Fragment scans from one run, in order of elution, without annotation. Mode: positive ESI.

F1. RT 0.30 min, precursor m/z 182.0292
72.937 99
90.948 56
113.964 736
116.966 123
130.982 143
131.974 357
141.959 157
144.997 112
156.997 68
158.016 38
159.013 999
159.969 186
160.013 115
161.009 44

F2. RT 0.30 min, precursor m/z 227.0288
58.961 450
84.960 70
95.086 44
99.987 999
100.949 197
117.997 939
136.008 278
141.015 150
159.026 47
161.971 58
163.942 160
167.072 47
181.052 42
191.000 142
203.941 118
205.012 289
211.129 38
214.015 123

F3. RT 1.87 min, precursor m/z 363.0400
57.071 145
58.066 36
84.960 35
85.076 42
102.092 43
123.118 45
149.025 64
198.058 48
208.042 215
226.052 147
279.094 39
317.041 53
323.056 64
335.048 297
353.059 999
354.067 146
355.060 55
363.043 466

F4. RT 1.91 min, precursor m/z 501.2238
223.141 999
224.145 113
301.072 444
302.079 57

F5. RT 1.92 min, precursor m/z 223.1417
113.964 139
131.976 47
132.960 15
137.965 21
141.959 116
155.975 254
156.984 84
159.969 177
174.996 54
176.981 232
177.956 154
182.964 16
194.994 59
199.996 237
200.975 205
201.002 15
201.975 24
223.141 999

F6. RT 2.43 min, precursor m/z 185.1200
55.935 250
84.960 999
90.948 137
102.970 231
105.935 175
116.972 76
117.980 128
120.981 117
123.945 259
128.951 212
135.945 116
143.997 176
146.961 155
153.956 79
162.007 221
163.005 84
163.940 405
181.951 253

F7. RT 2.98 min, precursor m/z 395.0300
51.010 36
53.910 36
86.097 75
106.023 52
146.018 46
311.084 186
349.034 55
350.687 60
355.052 223
367.038 688
368.048 63
370.030 67
372.789 49
385.049 999
386.055 79

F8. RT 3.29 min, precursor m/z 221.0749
58.066 20
90.977 364
111.969 26
174.987 134
176.981 440
177.050 27
181.988 32
194.993 47
198.003 58
199.997 530
212.842 27
221.074 999

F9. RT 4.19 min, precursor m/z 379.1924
51.910 9
92.050 14
93.058 66
168.083 64
184.102 25
185.108 245
186.111 24
195.092 127
210.104 13
315.888 19
379.191 999

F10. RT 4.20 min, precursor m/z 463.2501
87.098 31
182.228 27
209.110 116
405.178 118
406.179 59
447.226 63
448.225 317
449.237 57
463.249 999

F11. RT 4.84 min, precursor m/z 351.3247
80.948 99
127.073 945
184.076 96
230.142 156
239.200 162
264.271 76
299.262 75
351.325 999

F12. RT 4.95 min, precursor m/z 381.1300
86.097 29
91.925 20
169.091 52
183.094 23
184.076 247
236.240 57
260.122 65
261.128 21
264.273 57
278.132 28
279.133 19
288.112 157
289.118 166
290.124 25
353.136 28
353.175 546
354.179 165
381.134 999

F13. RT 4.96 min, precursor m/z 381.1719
74.986 34
86.097 50
95.086 37
109.930 48
125.002 60
137.059 38
184.073 620
185.079 52
236.241 170
247.056 46
260.121 71
264.272 183
278.130 61
288.113 319
289.122 230
335.867 65
353.175 999
354.185 279

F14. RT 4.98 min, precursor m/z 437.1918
56.966 30
86.097 51
97.024 35
119.117 33
151.133 40
175.029 40
184.075 152
385.283 44
397.173 41
437.195 999

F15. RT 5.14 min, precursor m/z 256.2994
57.070 295
69.071 26
71.086 231
81.070 19
83.086 31
85.101 138
91.928 19
95.086 33
97.102 20
109.102 33
123.118 34
212.240 17
230.251 64
240.234 20
241.220 51
256.303 999

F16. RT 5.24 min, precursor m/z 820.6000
86.096 197
125.000 47
146.982 119
184.051 30
184.073 999
185.077 34

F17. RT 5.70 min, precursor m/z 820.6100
57.070 34
71.086 31
86.096 228
125.000 44
146.982 198
184.073 999
185.077 39

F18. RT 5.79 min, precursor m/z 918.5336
71.086 34
81.071 37
85.102 38
86.096 407
146.982 999
184.074 31
305.983 38
333.852 32
599.503 105
724.508 38
782.586 61
800.765 38

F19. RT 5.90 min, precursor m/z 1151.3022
73.048 75
86.097 266
91.057 494
146.982 367
167.057 85
184.073 999
285.011 93
286.013 67
299.064 119
300.063 153
301.062 74
355.075 238
356.077 110
357.073 240
359.032 156
360.033 66
361.030 87
758.638 60

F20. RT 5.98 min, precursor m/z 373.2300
90.976 999
91.926 129
98.044 63
129.038 74
327.226 874
328.235 128
346.134 63

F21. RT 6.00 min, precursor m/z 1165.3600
86.096 391
102.019 35
112.979 30
146.983 471
184.073 999
185.080 34
269.911 32

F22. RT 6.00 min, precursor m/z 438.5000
57.070 27
62.031 18
83.979 21
94.926 21
237.274 23
251.313 23
394.411 131
438.503 999

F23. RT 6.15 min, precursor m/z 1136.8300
79.001 39
86.096 432
146.982 999
184.075 69
201.932 44
283.850 49
366.363 46

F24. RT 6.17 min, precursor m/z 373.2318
68.081 37
71.071 41
90.976 910
100.983 44
218.202 55
301.772 50
317.364 54
327.226 999
328.236 222
373.236 164

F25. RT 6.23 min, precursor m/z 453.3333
89.060 33
90.977 31
187.037 999
188.042 120
368.780 33
413.265 36
453.334 238

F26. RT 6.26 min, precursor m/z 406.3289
102.924 65
184.074 418
262.255 69
267.748 65
283.251 72
360.324 890
361.333 289
406.329 999

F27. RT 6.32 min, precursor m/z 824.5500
86.096 249
146.982 207
162.958 44
184.074 999
185.079 31

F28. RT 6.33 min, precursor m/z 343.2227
89.060 61
90.977 189
107.968 60
162.119 45
260.754 61
283.107 56
299.197 163
343.222 999

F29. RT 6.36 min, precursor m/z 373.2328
90.977 999
91.927 42
184.214 39
251.063 38
327.226 887
328.202 43
328.236 186

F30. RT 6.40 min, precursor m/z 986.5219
54.045 40
86.096 440
146.982 999
173.117 51
782.573 100

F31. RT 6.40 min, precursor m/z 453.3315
91.927 96
187.037 999
188.042 95
286.853 67
330.264 72
360.423 70
409.198 66

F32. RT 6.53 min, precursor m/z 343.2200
89.060 57
90.977 201
109.017 44
158.934 48
209.779 49
293.091 50
299.197 154
343.222 999

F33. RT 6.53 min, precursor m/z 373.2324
90.976 828
158.965 36
238.909 30
327.226 999
328.230 232
366.932 33
373.236 219

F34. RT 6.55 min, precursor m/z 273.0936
105.909 9
106.868 9
150.104 51
233.079 10
273.093 999

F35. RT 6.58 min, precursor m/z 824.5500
86.096 278
91.924 39
125.001 38
143.119 83
146.982 234
162.956 39
184.073 999
185.078 33

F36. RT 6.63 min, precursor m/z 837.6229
86.096 174
146.982 151
184.073 999
185.079 64
226.954 60

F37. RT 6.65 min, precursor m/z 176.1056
68.050 46
82.053 323
88.022 135
90.977 35
94.053 37
95.061 172
107.967 75
108.069 41
134.071 377
135.079 999
136.050 44
136.087 46
153.091 49
161.083 44
176.105 519

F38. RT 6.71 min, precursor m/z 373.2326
90.977 986
91.925 46
158.965 36
278.290 34
327.226 999
328.230 201
373.236 231

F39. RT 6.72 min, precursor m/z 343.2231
89.060 55
90.977 105
107.967 49
127.036 44
148.078 47
156.184 44
159.063 46
163.077 45
216.106 44
230.031 51
299.197 96
343.222 999

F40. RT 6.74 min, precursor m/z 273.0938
77.876 8
83.917 7
87.090 8
135.013 8
150.104 36
194.141 8
233.079 11
273.094 999

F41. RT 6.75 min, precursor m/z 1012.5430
67.055 47
73.047 37
86.097 337
91.058 180
95.086 36
146.982 999
167.056 37
237.082 143
244.094 36
285.851 32
299.062 73
355.075 117
359.032 49
440.965 31
625.524 45
808.588 46
809.601 54

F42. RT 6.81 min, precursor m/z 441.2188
59.061 51
64.015 61
90.977 843
91.928 120
224.199 61
327.226 999
328.232 135
373.232 896
374.242 231

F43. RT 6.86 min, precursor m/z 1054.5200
63.000 43
86.097 308
91.927 113
119.109 47
146.982 999
207.978 56
431.903 59
482.372 58
517.915 54
599.506 91
1012.406 71

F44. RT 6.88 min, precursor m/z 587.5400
62.068 51
91.923 64
91.928 105
117.135 66
212.850 74
222.151 64
587.547 999

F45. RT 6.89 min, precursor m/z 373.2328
90.977 999
158.965 67
327.226 861
328.234 155

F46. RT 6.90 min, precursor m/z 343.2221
70.081 48
90.977 245
299.199 229
343.221 999

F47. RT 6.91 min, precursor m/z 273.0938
50.928 7
62.983 6
72.896 7
78.928 9
91.927 11
110.105 8
150.104 40
156.192 8
201.164 8
233.078 13
233.224 9
273.093 999

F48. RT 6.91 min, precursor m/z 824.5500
86.096 310
143.119 97
146.982 301
162.958 50
184.073 999
185.079 50
693.751 31

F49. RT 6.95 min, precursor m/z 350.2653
89.061 63
90.977 124
91.925 105
97.881 73
107.059 98
142.939 81
304.260 722
311.128 308
350.266 999

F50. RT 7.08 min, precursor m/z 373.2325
90.977 999
327.190 66
327.225 870
328.235 179

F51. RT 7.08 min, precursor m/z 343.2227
84.033 59
89.060 73
90.977 109
180.002 54
299.197 190
343.221 999

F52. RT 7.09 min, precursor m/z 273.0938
109.849 7
128.863 6
150.105 30
154.026 7
163.958 7
233.078 14
273.094 999

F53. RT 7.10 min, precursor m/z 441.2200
56.961 61
57.943 59
59.061 66
90.976 999
158.965 80
160.009 66
271.156 86
327.226 729
328.232 163
373.233 894
374.241 147

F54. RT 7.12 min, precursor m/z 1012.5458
57.071 36
86.096 394
91.925 41
95.086 38
146.982 999
603.532 34
625.526 168
626.537 33
808.590 80

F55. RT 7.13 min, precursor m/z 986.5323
66.918 40
71.086 47
80.038 46
86.093 68
86.096 365
122.841 46
140.922 51
146.982 999
158.880 45
177.832 45
220.188 43
395.281 54
499.191 53
782.581 111
805.487 63

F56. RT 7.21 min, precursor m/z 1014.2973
73.048 271
86.097 433
91.057 999
91.925 145
146.982 982
167.057 268
225.045 117
237.079 650
238.084 143
239.077 104
285.013 328
299.065 386
301.062 116
355.075 332
356.074 234
357.072 99
359.034 290
429.097 97

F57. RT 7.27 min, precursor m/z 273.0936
72.083 6
91.928 8
121.102 8
145.817 7
150.104 16
205.047 9
216.879 8
273.094 999

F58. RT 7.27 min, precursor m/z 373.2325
90.977 999
132.968 33
232.827 37
251.026 33
327.226 982
327.867 40
328.231 232

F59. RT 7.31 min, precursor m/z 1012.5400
86.096 355
91.927 41
95.086 49
146.982 999
359.032 36
460.868 34
625.527 127
809.586 37

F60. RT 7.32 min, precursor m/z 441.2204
59.061 122
70.891 59
90.977 999
131.176 68
158.965 116
216.162 75
271.156 80
327.225 865
328.233 133
354.424 69
373.232 734
374.236 83
397.081 76

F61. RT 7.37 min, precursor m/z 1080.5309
71.073 30
81.071 41
86.096 387
91.926 96
95.086 42
146.982 999
231.078 31
625.523 114
808.591 39
810.601 32
924.314 33

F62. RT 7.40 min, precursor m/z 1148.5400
73.048 218
86.096 436
91.057 705
146.981 999
167.058 242
225.046 94
285.012 249
286.013 81
287.009 85
299.066 275
300.066 101
355.069 401
356.074 105
357.075 113
359.031 199
360.031 127
361.030 77
808.595 106

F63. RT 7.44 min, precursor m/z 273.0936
150.104 37
233.078 10
258.851 7
273.094 999

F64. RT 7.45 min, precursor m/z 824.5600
60.081 34
86.097 323
143.119 51
146.982 257
162.958 103
184.073 999
185.080 34

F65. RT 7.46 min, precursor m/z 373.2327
90.977 999
158.967 39
229.039 34
261.816 34
321.079 31
327.190 69
327.226 928
328.235 197
346.218 36
373.235 261

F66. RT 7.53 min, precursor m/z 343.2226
90.977 176
107.968 74
131.948 49
299.199 212
343.222 999

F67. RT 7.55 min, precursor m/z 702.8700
90.977 845
158.964 828
176.101 50
176.973 50
184.075 105
226.951 999
242.140 39
294.941 80
333.997 50
514.311 54

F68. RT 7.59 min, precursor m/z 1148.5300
86.096 481
91.924 150
91.929 80
146.982 999
434.356 77
553.694 82
562.273 95
653.777 82
929.739 80
1027.661 92

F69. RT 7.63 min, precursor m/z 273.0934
62.952 6
118.974 9
150.104 10
273.094 999

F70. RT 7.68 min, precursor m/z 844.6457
86.096 178
146.982 143
184.073 999
185.077 56

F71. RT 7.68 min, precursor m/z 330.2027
83.061 74
124.087 682
125.071 50
125.090 48
148.087 127
165.113 592
166.097 183
166.117 63
207.097 32
207.124 999
208.127 136
230.140 54

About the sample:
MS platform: Q Exactive
Run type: blank
Method: C18 RP-UHPLC, positive mode, Q Exactive
Title: ONR HumanStudy
